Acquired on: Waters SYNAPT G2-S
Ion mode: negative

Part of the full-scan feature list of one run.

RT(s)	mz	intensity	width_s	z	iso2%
493	271.227	9.1e2	6	-	-
493	954.434	3.8e2	67	-	-
494	291.162	2.7e2	20	-	-
496	277.144	1.1e3	5	-	-
496	791.376	8.3e2	28	-	-
497	345.137	2.2e2	9	-	-
498	355.164	2.8e2	14	-	-
499	249.113	5.2e2	7	-	-
499	380.049	2.3e2	4	-	-
500	394.990	3.0e2	11	-	-
500	438.952	2.8e2	12	-	-
501	251.129	7.5e2	16	-	-
501	215.002	3.8e2	24	-	-
502	447.131	7.8e2	9	1	-
502	253.050	4.1e2	38	-	-
502	525.022	3.9e2	6	-	-
502	269.044	3.7e2	8	-	-
502	311.169	3.0e2	13	-	-
503	295.227	3.5e3	4	-	-
503	233.154	9.2e2	4	-	-
503	379.047	7.9e2	15	1	-
503	363.213	4.0e2	7	-	-
503	395.149	3.0e2	4	-	-
503	815.374	2.9e2	10	-	-
503	409.137	2.8e2	27	-	-
505	422.325	2.0e3	5	-	-
505	419.169	5.8e2	18	-	-
505	409.142	3.2e2	17	-	-
508	363.179	7.7e2	7	-	-
508	530.063	3.9e2	12	1	-
508	188.986	3.4e2	18	-	-
509	541.022	2.5e2	13	-	-
510	285.243	4.2e2	4	-	-
510	702.278	3.2e2	21	-	-
510	311.221	3.0e2	6	-	-
510	420.171	2.4e2	10	-	-
511	293.211	1.1e3	5	-	-
511	375.161	2.9e2	12	-	-
512	263.128	4.4e2	7	-	-
512	457.087	2.8e2	12	-	-
512	283.263	2.2e2	12	-	-
513	313.238	1.7e3	5	-	-
513	309.172	2.6e2	10	-	-
514	297.242	1.4e3	6	-	-
514	315.251	5.7e2	7	-	-
514	551.043	3.6e2	7	-	-
514	367.211	3.0e2	18	-	-
514	809.388	2.7e2	44	-	-
514	795.399	2.6e2	49	-	-
514	438.957	2.2e2	23	-	-
515	373.164	2.1e3	24	1	16
515	371.242	1.4e3	5	-	-
515	343.248	5.6e2	8	-	-
515	456.085	4.7e2	17	-	-
516	777.373	2.4e2	9	-	-
518	778.367	3.2e2	11	-	-
519	793.392	1.5e3	63	1	-
519	394.991	8.6e2	28	-	-
519	355.248	3.4e2	13	-	-
519	215.001	3.0e2	14	-	-
519	954.423	2.2e2	14	-	-
520	371.126	1.7e3	31	1	10
521	777.359	4.7e2	26	-	-
521	245.012	3.3e2	7	-	-
521	702.268	2.8e2	12	-	-
521	499.169	2.5e2	11	-	-
523	478.290	9.4e2	4	-	-
523	499.219	2.8e2	3	-	-
523	187.097	2.7e2	11	-	-
524	566.342	3.5e3	4	1	-
525	953.426	3.9e2	17	-	-
526	250.144	3.1e3	4	-	-
526	791.378	1.1e3	56	1	-
526	330.173	8.4e2	18	-	-
526	271.226	6.4e2	5	-	-
526	423.166	3.3e2	11	-	-
526	377.243	2.7e2	6	-	-
527	112.985	7.4e2	29	-	-
527	520.379	3.6e2	4	-	-
527	353.198	2.4e2	10	-	-
527	416.971	2.4e2	20	-	-
529	269.212	5.4e2	5	-	-
530	295.226	1.2e3	7	1	-
530	395.150	6.3e2	6	-	-
530	393.107	2.8e2	8	-	-
531	345.169	2.7e3	6	1	-
531	293.178	4.7e2	9	-	-
531	413.154	3.3e2	6	-	-
531	401.155	3.2e2	17	-	-
532	415.268	2.7e2	7	-	-
532	341.174	2.3e2	6	-	-
533	331.175	2.3e2	22	-	-
534	552.363	1.8e3	4	-	-
534	264.159	2.7e2	13	-	-
534	377.273	2.3e2	9	-	-
535	955.437	3.2e2	40	-	-
536	367.244	5.1e2	7	-	-
537	249.148	1.1e3	5	-	-
537	269.211	5.7e2	4	-	-
537	777.366	3.5e2	9	-	-
537	422.981	3.1e2	4	-	-
537	271.228	3.0e2	8	-	-
537	438.957	2.4e2	8	-	-
538	347.184	9.6e2	8	1	-
538	571.284	8.9e2	27	-	-
538	433.234	5.0e2	6	-	-
538	196.902	2.2e2	14	-	-
540	399.182	9.3e2	4	-	-
541	550.345	7.5e2	5	-	-
542	325.109	1.1e3	4	-	-
543	313.109	1.7e3	4	-	-
544	359.184	4.7e2	9	-	-
546	297.243	1.2e3	10	-	-
546	425.159	5.7e2	8	-	-
546	283.261	2.6e2	11	-	-
547	794.397	6.7e2	23	-	-
547	257.211	5.6e2	3	-	-
547	353.142	3.2e2	9	-	-
547	261.042	2.5e2	17	-	-
548	351.125	1.0e3	5	-	-
548	309.145	7.9e2	7	-	-
548	397.165	7.4e2	7	1	-
549	313.110	2.4e3	4	-	-
549	200.986	7.2e2	62	-	-
552	271.226	8.8e2	6	-	-
552	269.044	2.9e2	41	-	-
553	361.200	7.2e2	14	-	-
553	572.288	2.5e2	11	-	-
553	815.367	2.4e2	4	-	-
554	415.245	2.2e3	3	-	-
554	508.337	2.0e3	4	-	-
554	369.142	1.8e3	19	1	-
554	429.282	5.1e2	6	-	-
554	459.111	2.6e2	26	-	-
554	437.127	2.4e2	13	-	-
555	385.116	5.1e2	10	-	-
555	244.976	2.6e2	6	-	-
556	325.182	2.8e2	33	-	-
557	171.947	4.2e2	9	-	-
558	339.125	3.4e3	4	1	-
558	303.164	4.3e2	14	-	-
559	383.187	1.8e3	11	-	-
559	401.081	2.6e2	16	-	-
560	377.270	5.8e2	46	-	-
560	531.058	3.7e2	8	-	-
560	303.160	2.7e2	10	-	-
562	365.139	5.7e2	7	-	-
562	397.165	4.5e2	5	-	-
562	265.106	3.4e2	14	-	-
562	158.082	2.5e2	24	-	-
563	429.158	1.7e3	5	1	15
563	327.252	5.9e2	10	-	-
563	443.298	3.3e2	10	-	-
563	385.188	3.1e2	7	-	-
563	237.114	2.4e2	20	-	-
563	191.019	2.2e2	60	-	-
564	271.227	3.3e3	3	-	-
564	354.144	3.6e2	8	-	-
564	253.050	3.1e2	12	-	-
564	293.174	2.4e2	13	-	-
564	213.017	2.4e2	10	-	-
565	325.130	1.7e3	3	-	-
565	429.261	8.3e2	4	-	-
565	355.121	5.7e2	7	-	-
565	437.217	3.8e2	20	-	-
565	235.100	2.2e2	18	-	-
566	427.177	2.1e3	5	1	-
566	299.258	1.1e3	8	1	-
566	178.051	5.9e2	26	-	-
566	421.224	4.3e2	5	-	-
566	498.927	3.3e2	10	-	-
566	184.097	3.1e2	38	-	-
566	342.140	2.6e2	9	-	-
567	381.172	8.4e2	16	-	-
567	248.960	4.5e2	31	-	-
567	554.376	4.4e2	5	-	-
567	422.978	3.9e2	9	-	-
567	353.161	3.1e2	8	-	-
567	495.311	2.9e2	13	-	-
567	794.398	2.8e2	13	-	-
567	285.243	2.7e2	9	-	-
567	264.934	2.6e2	10	-	-
568	451.197	1.8e3	20	1	-
568	118.924	5.5e2	29	-	-
568	188.986	4.5e2	6	-	-
568	351.217	4.4e2	12	-	-
569	347.181	4.2e2	14	-	-
569	552.251	2.8e2	10	-	-
570	552.244	3.8e2	24	-	-
570	431.148	2.8e2	12	-	-
570	180.972	2.4e2	30	-	-
570	381.194	2.2e2	6	-	-
571	473.178	3.6e2	19	-	-
571	306.918	3.5e2	6	-	-
573	253.216	2.1e3	5	-	-
573	351.146	1.9e3	6	1	-
573	321.204	4.7e2	8	-	-
573	357.154	4.0e2	19	-	-
573	552.042	2.6e2	20	-	-
575	377.161	3.2e3	3	-	-
575	347.218	1.7e3	3	-	-
575	407.150	8.0e2	4	-	-
575	144.045	2.2e2	36	-	-
575	255.232	2.2e2	21	-	-
576	551.242	9.0e2	22	-	-
576	347.185	6.0e2	4	1	-
577	367.263	1.1e3	3	-	-
578	297.242	7.7e2	4	-	-
578	118.926	6.4e2	8	-	-
578	397.166	5.8e2	3	-	-
578	256.844	2.3e2	8	-	-
578	257.047	2.3e2	12	-	-
579	531.065	3.1e2	19	-	-
579	213.016	2.9e2	6	-	-
579	271.062	2.9e2	23	-	-
579	365.232	2.8e2	13	-	-
579	195.906	2.7e2	18	-	-
579	316.947	2.7e2	8	-	-
580	793.395	4.5e2	20	-	-
580	299.094	3.4e2	8	-	-
580	256.847	3.2e2	5	-	-
580	114.934	2.8e2	5	-	-
580	157.012	2.8e2	11	-	-
580	791.366	2.4e2	6	-	-
580	296.947	2.2e2	25	-	-
581	339.146	1.5e3	5	1	-
582	369.171	1.2e3	14	-	-
582	457.315	9.1e2	5	1	-
582	381.165	6.8e2	8	-	-
582	405.170	4.2e2	18	-	-
582	172.098	2.8e2	15	-	-
584	557.002	4.0e2	18	-	-
584	525.031	3.1e2	11	-	-
585	299.256	5.1e2	6	-	-
585	432.190	4.3e2	29	-	-
586	339.196	2.7e2	16	-	-
586	491.357	2.7e2	23	-	-
587	285.115	6.9e2	11	1	-
587	254.957	4.4e2	12	-	-
587	432.193	3.5e2	18	-	-
587	347.186	3.0e2	7	-	-
587	471.332	3.0e2	11	-	-
587	233.972	2.7e2	15	-	-
588	194.905	8.6e2	53	-	-
588	365.162	6.8e2	9	-	-
588	267.232	4.7e2	4	-	-
588	370.173	4.3e2	5	-	-
588	193.086	3.6e2	18	-	-
588	358.844	2.7e2	8	-	-
588	385.186	2.7e2	17	-	-
588	273.076	2.5e2	29	-	-
589	385.192	3.5e2	18	-	-
589	214.965	3.0e2	26	-	-
589	160.018	2.8e2	9	-	-
589	572.288	2.4e2	46	-	-
589	279.123	2.3e2	10	-	-
590	244.975	4.3e2	20	-	-
590	273.073	3.1e2	6	-	-
590	451.199	2.4e2	6	-	-
590	573.024	2.4e2	35	-	-
591	274.885	3.7e2	9	-	-
591	114.934	3.0e2	12	-	-
591	313.109	2.9e2	18	-	-
592	431.189	1.5e3	14	-	-
592	265.149	6.5e2	8	-	-
592	153.019	6.5e2	55	-	-
592	263.058	6.3e2	13	-	-
592	435.203	5.1e2	29	-	-
592	257.049	2.4e2	13	-	-
593	530.064	1.0e3	16	-	-
593	485.343	6.9e2	6	-	-
593	121.029	4.2e2	47	-	-
595	383.187	3.7e3	21	1	-
595	220.955	2.3e2	8	-	-
596	437.215	3.3e2	11	-	-
596	272.818	2.3e2	10	-	-
597	299.257	5.2e2	5	-	-
597	283.108	5.1e2	12	1	-
597	172.097	3.7e2	10	-	-
598	353.161	3.3e3	4	1	-
598	383.150	1.1e3	4	1	-
598	491.353	3.0e2	7	-	-
598	273.075	2.9e2	13	-	-
599	567.016	5.6e2	66	-	-
599	200.995	2.9e2	17	-	-
600	499.360	7.7e2	3	-	-
600	541.022	2.5e2	8	-	-
601	379.176	2.6e3	4	1	-
601	409.165	1.1e3	4	-	-
601	118.925	5.9e2	5	-	-
602	178.051	3.9e2	61	-	-
602	306.822	3.0e2	14	-	-
602	434.189	2.2e2	30	-	-
604	367.155	4.3e2	15	-	-
604	209.078	2.5e2	12	-	-
606	144.923	1.0e3	76	-	-
606	199.850	4.9e2	38	-	-
606	864.606	4.0e2	7	-	-
606	179.883	3.2e2	13	-	-
606	214.859	2.6e2	12	-	-
607	251.130	4.7e2	20	-	-
607	198.864	3.0e2	8	-	-
608	217.854	5.9e2	15	-	-
609	354.146	3.4e2	12	-	-
609	273.078	2.7e2	13	-	-
610	216.853	1.7e3	44	-	-
610	407.186	1.3e3	5	1	-
610	317.174	1.1e3	10	1	-
610	531.062	4.3e2	22	-	-
610	367.177	3.4e2	4	-	-
610	254.809	2.5e2	13	-	-
611	222.840	4.8e2	32	-	-
612	245.012	4.7e2	55	-	-
612	256.845	4.3e2	38	-	-
613	238.835	8.0e2	34	-	-
613	201.858	4.8e2	17	-	-
613	218.986	2.3e2	14	-	-
614	200.858	1.6e3	59	-	-
614	397.202	3.4e2	6	-	-
614	135.895	2.7e2	29	-	-
615	309.099	7.9e2	20	-	-
615	141.923	2.6e2	15	-	-
615	866.498	2.5e2	15	-	-
615	236.960	2.4e2	22	-	-
617	367.176	5.1e2	6	-	-
617	128.928	3.2e2	13	-	-
617	353.162	2.6e2	16	-	-
617	434.184	2.3e2	9	-	-
618	134.894	1.6e3	67	-	-
618	232.975	7.9e2	46	-	-
618	136.892	6.9e2	44	-	-
618	117.929	6.8e2	46	-	-
618	248.960	3.9e2	23	-	-
618	196.984	2.3e2	8	-	-
619	244.975	4.3e2	39	-	-
619	328.126	3.7e2	7	-	-
619	453.390	3.5e2	6	-	-
619	431.188	3.1e2	22	-	-
619	238.814	2.8e2	21	-	-
619	283.263	2.5e2	17	-	-
619	248.972	2.5e2	16	-	-
620	669.452	8.3e2	5	-	-
620	395.186	5.5e2	9	1	-
621	100.933	1.2e3	105	-	-
621	438.951	4.3e2	8	-	-
621	409.232	3.4e2	16	-	-
621	145.923	3.2e2	5	-	-
622	437.218	3.8e2	18	1	-
622	270.930	2.4e2	13	-	-
623	207.995	3.0e2	17	-	-
626	331.189	7.0e2	10	1	-
626	295.157	2.7e2	12	-	-
626	295.136	2.3e2	19	-	-
626	299.093	2.2e2	29	-	-
628	433.185	5.9e2	34	-	-
628	200.995	2.5e2	9	-	-
629	283.135	3.2e2	18	-	-
629	342.143	2.2e2	6	-	-
630	353.165	3.0e2	8	-	-
630	588.991	2.3e2	7	-	-
631	862.585	3.2e2	16	1	-
632	350.123	3.7e2	7	-	-
632	200.497	3.5e2	29	-	-
633	333.133	2.0e3	9	1	14
633	365.071	9.0e2	11	1	-
633	862.593	3.6e2	9	-	-
633	904.559	2.9e2	30	-	-
633	553.280	2.9e2	8	-	-
633	557.001	2.3e2	7	-	-
634	405.064	7.5e2	12	-	-
634	421.036	4.4e2	8	1	-
634	323.105	4.3e2	6	-	-
634	349.108	3.8e2	7	-	-
634	864.600	2.4e2	25	-	-
635	837.574	1.1e3	34	-	-
635	469.222	4.8e2	6	-	-
635	433.058	3.9e2	9	-	-
636	437.216	3.3e2	10	-	-
637	411.181	8.2e2	5	-	-
639	381.193	3.0e3	5	1	-
639	283.263	1.9e3	4	-	-
639	274.884	3.0e2	10	-	-
640	836.571	1.9e3	38	-	-
640	409.202	1.6e3	6	-	-
640	667.507	3.8e2	8	-	-
640	838.577	3.4e2	17	-	-
640	339.183	3.4e2	6	-	-
640	257.047	2.2e2	10	-	-
641	531.062	4.5e2	42	-	-
641	259.994	3.5e2	4	-	-
642	467.280	1.1e3	7	1	-
642	180.972	3.2e2	19	-	-
642	776.549	2.8e2	20	1	-
642	379.213	2.4e2	12	-	-
643	254.957	3.3e2	39	-	-
644	215.001	2.4e2	20	-	-
645	244.973	2.8e2	12	-	-
645	337.039	2.3e2	7	-	-
646	233.976	2.3e2	8	-	-
646	293.010	2.2e2	20	-	-
